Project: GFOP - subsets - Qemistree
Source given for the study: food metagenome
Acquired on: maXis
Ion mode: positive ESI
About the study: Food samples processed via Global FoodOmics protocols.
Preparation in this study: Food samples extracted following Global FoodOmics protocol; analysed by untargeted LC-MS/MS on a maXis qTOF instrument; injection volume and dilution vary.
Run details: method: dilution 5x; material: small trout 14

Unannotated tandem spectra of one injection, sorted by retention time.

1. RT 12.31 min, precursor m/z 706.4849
low:
351.2209
high:
706.4850

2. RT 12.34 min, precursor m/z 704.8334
high:
409.2673, 438.2857

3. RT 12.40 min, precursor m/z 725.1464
low:
452.2874, 685.4463, 686.4388, 706.1483, 706.4877, 706.8171, 709.4827, 709.8262
high:
725.1487

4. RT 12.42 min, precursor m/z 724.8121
low:
452.2920, 686.4464, 706.1449, 706.8301, 709.4716, 709.8176, 721.4641
mid:
685.4433, 706.4847
high:
724.8137

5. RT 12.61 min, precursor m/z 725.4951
low:
505.3425, 686.4360, 709.8186, 722.4910
mid:
685.4338
high:
725.4954

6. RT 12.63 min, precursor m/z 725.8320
low:
685.4438, 686.4446
high:
725.8326

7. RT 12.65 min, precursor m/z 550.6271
high:
550.6299

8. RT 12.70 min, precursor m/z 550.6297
low:
298.3455
high:
550.6306

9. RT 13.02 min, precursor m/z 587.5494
low:
587.3962
high:
587.5494

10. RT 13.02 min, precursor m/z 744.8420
low:
467.3052, 554.3565
high:
184.0726, 744.8430
